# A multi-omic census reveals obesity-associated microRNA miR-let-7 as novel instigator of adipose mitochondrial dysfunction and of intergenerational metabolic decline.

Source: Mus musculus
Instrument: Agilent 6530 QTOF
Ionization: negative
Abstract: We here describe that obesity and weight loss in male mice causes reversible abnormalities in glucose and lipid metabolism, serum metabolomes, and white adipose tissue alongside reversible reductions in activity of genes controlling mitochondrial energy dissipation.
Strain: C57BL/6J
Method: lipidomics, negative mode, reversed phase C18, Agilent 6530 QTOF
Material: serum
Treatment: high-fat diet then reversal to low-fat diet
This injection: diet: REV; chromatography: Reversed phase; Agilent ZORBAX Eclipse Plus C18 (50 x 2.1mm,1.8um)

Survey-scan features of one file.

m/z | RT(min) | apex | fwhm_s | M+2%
489.278 | 6.84 | 2.4e3 | 133 | -
766.572 | 6.84 | 1.7e3 | 8 | -
233.028 | 6.84 | 1.4e3 | 19 | -
732.580 | 6.84 | 1.1e3 | 8 | -
101.002 | 6.85 | 1.9e3 | 12 | -
812.579 | 6.85 | 1.7e3 | 8 | -
652.548 | 6.85 | 1.5e3 | 8 | 46
482.147 | 6.85 | 1.1e3 | 6 | -
154.999 | 6.85 | 2.0e3 | 5 | -
223.137 | 6.85 | 1.8e3 | 2 | -
861.669 | 6.85 | 1.2e3 | 3 | -
358.996 | 6.86 | 1.7e3 | 54 | -
311.167 | 6.86 | 1.2e3 | 10 | -
638.571 | 6.87 | 2.2e3 | 7 | -
477.390 | 6.87 | 1.7e3 | 9 | -
225.011 | 6.87 | 1.6e3 | 6 | -
640.582 | 6.87 | 1.4e3 | 11 | -
297.085 | 6.88 | 1.4e3 | 4 | -
155.005 | 6.89 | 1.9e3 | 4 | -
956.663 | 6.89 | 1.6e3 | 8 | -
203.028 | 6.89 | 1.5e3 | 18 | -
857.670 | 6.89 | 1.4e3 | 13 | -
397.225 | 6.90 | 1.3e3 | 21 | -
325.182 | 6.90 | 1.1e3 | 13 | -
696.597 | 6.90 | 2.3e3 | 6 | -
983.009 | 6.90 | 1.9e3 | 26 | -
288.011 | 6.90 | 1.5e3 | 3 | -
423.143 | 6.90 | 1.3e3 | 9 | -
751.577 | 6.90 | 1.1e3 | 7 | -
209.003 | 6.91 | 2.5e3 | 35 | -
623.570 | 6.91 | 2.0e3 | 8 | -
636.590 | 6.91 | 1.2e3 | 7 | -
750.576 | 6.92 | 1.4e3 | 11 | -
171.092 | 6.92 | 1.3e3 | 6 | -
581.393 | 6.93 | 1.4e3 | 19 | -
225.013 | 6.94 | 1.6e3 | 7 | -
321.001 | 6.94 | 1.5e3 | 50 | -
134.045 | 6.94 | 1.3e3 | 44 | -
234.976 | 6.94 | 1.2e3 | 9 | -
697.610 | 6.95 | 1.4e3 | 11 | -
